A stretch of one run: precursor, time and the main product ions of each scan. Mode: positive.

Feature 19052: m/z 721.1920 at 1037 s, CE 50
721.1091: 100.0
767.4512: 91.4
865.6994: 78.8
1604.6979: 93.4

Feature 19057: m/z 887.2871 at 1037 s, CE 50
110.0715: 100.0
120.0809: 32.6
162.7314: 42.6
400.7862: 37.5

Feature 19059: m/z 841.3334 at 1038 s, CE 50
412.2193: 22.7
467.1888: 36.5
476.2591: 21.6
524.2477: 24.1
538.2271: 27.6
553.3082: 62.5
554.2914: 23.2
637.3307: 30.3
654.3580: 98.4
655.3625: 32.9
656.3691: 27.7
693.8958: 20.6
749.4438: 31.7
767.4389: 100.0
768.4413: 45.4
772.4249: 38.1
772.9281: 23.9
791.4210: 22.6
813.4214: 24.0
820.4850: 31.7
829.4500: 21.2
831.4634: 22.6

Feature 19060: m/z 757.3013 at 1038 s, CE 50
405.2247: 47.2
458.4852: 39.2
467.1888: 57.7
597.3073: 40.0
637.3296: 67.9
654.3558: 100.0
656.3700: 50.0

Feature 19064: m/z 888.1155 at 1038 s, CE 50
110.0714: 100.0
120.0811: 22.1
129.1021: 45.8
134.9303: 24.5

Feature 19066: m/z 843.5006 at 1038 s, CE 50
553.3083: 100.0
654.6783: 67.0
767.4387: 97.8

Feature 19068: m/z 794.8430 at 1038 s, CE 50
84.0806: 100.0
152.8072: 71.1
224.2848: 68.7
244.0892: 72.7
279.1467: 60.3
390.7599: 69.5

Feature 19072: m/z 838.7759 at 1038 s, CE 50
110.0714: 100.0
120.0807: 47.9
228.4289: 42.1
321.1203: 32.4

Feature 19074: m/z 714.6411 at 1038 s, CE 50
84.0440: 47.2
84.0807: 100.0
86.0964: 57.2
129.1023: 52.3
157.1965: 26.5
232.0683: 26.1
694.1988: 34.4

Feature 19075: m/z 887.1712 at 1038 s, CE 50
94.9509: 27.3
110.0714: 100.0
120.0812: 51.4
129.1027: 47.5
257.8845: 31.1
364.0893: 28.4
385.0592: 27.7

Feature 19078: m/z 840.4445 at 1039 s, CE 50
599.3173: 51.5
636.8417: 43.2
654.3553: 83.3
655.3698: 48.8
767.4380: 100.0
834.9347: 57.6

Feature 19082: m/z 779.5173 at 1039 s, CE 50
853.5120: 84.0
2544.2083: 100.0

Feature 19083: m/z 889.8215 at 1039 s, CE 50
456.2163: 70.8
461.6588: 57.9
654.3551: 100.0
655.3630: 67.6
767.4533: 97.2
772.9204: 72.9

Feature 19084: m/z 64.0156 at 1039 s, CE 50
53.1183: 82.8
53.3949: 79.0
62.1251: 100.0

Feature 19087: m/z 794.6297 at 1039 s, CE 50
91.9817: 81.0
101.5804: 82.3
228.4170: 100.0

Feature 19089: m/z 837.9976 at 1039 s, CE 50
110.0717: 100.0
115.8271: 41.9
120.0811: 58.2
228.4211: 74.9

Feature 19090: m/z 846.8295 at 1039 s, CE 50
425.2082: 100.0

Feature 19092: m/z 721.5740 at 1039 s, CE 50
643.9528: 100.0

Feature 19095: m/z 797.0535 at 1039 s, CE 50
400.1668: 19.5
428.2471: 18.0
467.1903: 28.6
477.2539: 23.3
538.2272: 22.7
553.3145: 42.5
554.2948: 17.9
582.2990: 20.0
607.3625: 21.5
636.8500: 20.3
637.3301: 29.0
637.8442: 19.0
654.3561: 100.0
655.3577: 45.8
693.3809: 27.8
749.4482: 31.2
750.4282: 30.6
756.3979: 20.0
767.4407: 70.1
768.4448: 42.7
778.4346: 20.7
792.9908: 20.7

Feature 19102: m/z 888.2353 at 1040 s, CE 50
110.0712: 100.0
129.1026: 52.7
569.0323: 37.9
843.4414: 38.9

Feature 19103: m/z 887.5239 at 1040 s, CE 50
94.0840: 37.0
110.0713: 100.0
178.1339: 30.2
238.8354: 28.9
319.3730: 28.3
714.3330: 41.5

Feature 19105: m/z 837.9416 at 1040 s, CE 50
110.0716: 100.0
120.1455: 31.2
136.0744: 30.0
227.0513: 28.3

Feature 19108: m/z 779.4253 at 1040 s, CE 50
661.4129: 100.0

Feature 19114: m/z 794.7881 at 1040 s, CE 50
110.0713: 100.0
120.0807: 79.6
120.8747: 77.3
193.1820: 75.1
226.8413: 82.4
427.3568: 84.9
773.3542: 93.2

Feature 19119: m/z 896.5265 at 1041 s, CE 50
665.6784: 68.6
893.3201: 100.0

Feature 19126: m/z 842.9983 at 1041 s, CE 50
637.3268: 100.0
638.6129: 94.9
654.3582: 93.3
767.4395: 95.7

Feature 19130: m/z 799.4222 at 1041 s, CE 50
498.7988: 57.3
508.2705: 60.0
767.4395: 100.0
799.4227: 69.0

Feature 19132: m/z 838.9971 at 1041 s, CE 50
110.0712: 100.0
268.7915: 36.0
282.7265: 33.2
363.6643: 29.8
466.9565: 29.7
469.7080: 34.2
681.5619: 31.8

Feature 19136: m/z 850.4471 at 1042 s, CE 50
654.3618: 85.6
767.4354: 100.0

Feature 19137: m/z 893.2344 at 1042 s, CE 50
654.3593: 100.0
767.4490: 96.3
866.5108: 49.9
884.4579: 40.3

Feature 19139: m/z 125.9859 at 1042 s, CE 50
55.9810: 39.9
84.9597: 52.9
108.0445: 100.0

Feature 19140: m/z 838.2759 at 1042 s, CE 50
110.0711: 100.0
406.9727: 57.8
574.0421: 65.0
643.1370: 56.0

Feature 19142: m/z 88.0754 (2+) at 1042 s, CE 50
43.0178: 29.0
43.0542: 9.3
49.3922: 7.7
53.2920: 8.0
69.9566: 9.2
70.0650: 62.7
71.0493: 12.0
88.0756: 100.0
116.0019: 10.1
129.7994: 8.2
174.8251: 8.0

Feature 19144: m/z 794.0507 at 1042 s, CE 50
84.0807: 100.0
87.0926: 52.3
131.1216: 56.8
158.0024: 49.9
592.3144: 66.7

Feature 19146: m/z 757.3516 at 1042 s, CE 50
435.1339: 33.1
467.1902: 48.4
540.2959: 31.2
553.3102: 62.4
634.3373: 39.8
636.8371: 47.1
637.3299: 33.8
654.3610: 100.0
655.3611: 43.4

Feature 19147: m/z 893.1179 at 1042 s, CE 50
553.3091: 51.2
654.3611: 62.5
664.3648: 60.7
767.4408: 100.0
806.8059: 59.2

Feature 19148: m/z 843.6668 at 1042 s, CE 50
460.7692: 72.1
654.3596: 100.0
678.9116: 85.3
767.4369: 94.3

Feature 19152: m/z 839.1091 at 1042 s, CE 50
110.0714: 100.0
159.0935: 26.4
394.0580: 22.1
500.6900: 23.3
578.1046: 23.3
675.6459: 22.7

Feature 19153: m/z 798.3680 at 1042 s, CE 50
989.0112: 83.9
1033.1943: 100.0
1139.3838: 87.3

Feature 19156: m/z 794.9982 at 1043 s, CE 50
129.1014: 95.6
130.7185: 100.0
148.4769: 92.0
186.0537: 96.0
228.4148: 89.3
302.5559: 91.7

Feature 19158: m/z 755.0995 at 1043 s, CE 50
98.9984: 79.5
127.0999: 80.3
127.1668: 75.7
194.9670: 83.9
204.1136: 84.5
536.0185: 100.0

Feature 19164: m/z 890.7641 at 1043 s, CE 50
445.2105: 24.9
467.1874: 23.7
524.2489: 33.8
553.3116: 47.5
554.3052: 24.7
621.3461: 26.3
637.3355: 34.5
654.3585: 97.5
655.3621: 44.3
656.3714: 34.7
693.3738: 28.4
767.4368: 100.0
768.4468: 31.1
772.4331: 38.0
773.4279: 23.9
791.4084: 23.7
795.4121: 26.3
813.4142: 24.3
820.4802: 32.8
850.4631: 31.5
866.5143: 39.8
867.5123: 27.3

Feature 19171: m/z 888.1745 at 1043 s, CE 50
94.1173: 50.7
94.1260: 55.7
110.0715: 100.0
129.1024: 83.8
248.0993: 57.8
561.8616: 60.7

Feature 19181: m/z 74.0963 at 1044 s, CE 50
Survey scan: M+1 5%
46.0650: 9.6
74.0963: 100.0

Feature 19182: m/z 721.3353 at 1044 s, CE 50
600.2065: 78.5
666.0044: 80.7
679.1522: 93.9
680.7971: 100.0

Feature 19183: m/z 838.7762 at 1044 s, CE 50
406.6008: 87.8
777.7314: 100.0

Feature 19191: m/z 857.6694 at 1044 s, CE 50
857.2176: 100.0
858.2059: 87.3
1141.8910: 84.6
1800.1141: 89.2

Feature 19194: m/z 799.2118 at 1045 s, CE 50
491.4313: 78.1
525.2488: 82.6
557.1904: 100.0
559.5272: 72.2

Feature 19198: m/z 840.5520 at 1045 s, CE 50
553.3047: 60.7
654.3574: 75.2
767.4384: 100.0
822.4356: 53.9

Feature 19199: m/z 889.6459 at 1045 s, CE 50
434.9376: 100.0
474.6550: 95.1

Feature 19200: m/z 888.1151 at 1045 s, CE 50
96.0814: 39.2
110.0714: 100.0
430.5269: 42.5
813.7337: 47.4

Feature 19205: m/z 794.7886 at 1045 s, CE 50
93.9355: 100.0
367.1344: 88.3
616.0810: 96.4
624.8566: 90.9

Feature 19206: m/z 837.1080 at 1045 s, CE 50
793.7720: 100.0

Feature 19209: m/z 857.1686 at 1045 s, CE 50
734.2862: 100.0

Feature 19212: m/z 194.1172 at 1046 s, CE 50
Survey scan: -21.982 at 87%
58.0652: 40.7
107.0493: 20.5
131.9981: 11.6
135.0438: 100.0
194.1168: 38.5

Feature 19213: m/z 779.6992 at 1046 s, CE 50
401.2574: 82.3
416.3194: 86.2
424.6772: 87.8
427.3890: 76.3
433.9573: 78.6
439.6888: 76.3
457.5107: 81.2
460.7177: 100.0
477.6610: 89.0
509.3865: 96.2
519.2774: 80.1
552.8737: 96.8
570.6095: 84.5
574.2288: 78.8
605.3506: 80.5
609.6969: 77.6
612.2520: 80.9
686.8279: 93.1
708.2084: 76.3

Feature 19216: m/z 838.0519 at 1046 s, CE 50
107.5667: 89.6
381.5937: 100.0
587.1180: 94.1

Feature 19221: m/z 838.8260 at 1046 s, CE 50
94.2089: 48.9
94.2597: 41.6
94.3319: 42.2
96.7822: 52.6
110.0711: 100.0
228.4352: 48.4
237.8778: 44.0

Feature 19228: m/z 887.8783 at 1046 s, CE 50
110.0713: 100.0
214.7628: 47.9
234.2486: 48.9
523.4353: 51.1
524.4695: 51.8
855.3403: 53.2

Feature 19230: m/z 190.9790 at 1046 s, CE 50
47.0457: 40.5
55.0755: 36.7
105.9631: 100.0

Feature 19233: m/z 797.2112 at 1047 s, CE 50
467.1916: 32.6
538.2209: 27.3
539.3337: 25.9
553.3040: 64.4
638.2956: 29.9
654.3610: 100.0
671.6202: 27.4
767.4443: 91.4
790.4485: 31.5

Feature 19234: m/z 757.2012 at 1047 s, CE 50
405.2159: 72.5
598.3105: 82.4
654.3609: 100.0

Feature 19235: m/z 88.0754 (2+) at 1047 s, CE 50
43.0178: 27.8
43.0541: 7.8
52.5369: 7.6
70.0650: 60.0
71.0488: 12.8
73.2350: 7.7
88.0756: 100.0
106.3339: 9.2
146.1250: 7.2
154.5070: 8.5

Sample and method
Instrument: Thermo Orbitrap Exploris 240
Run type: pooled QC
This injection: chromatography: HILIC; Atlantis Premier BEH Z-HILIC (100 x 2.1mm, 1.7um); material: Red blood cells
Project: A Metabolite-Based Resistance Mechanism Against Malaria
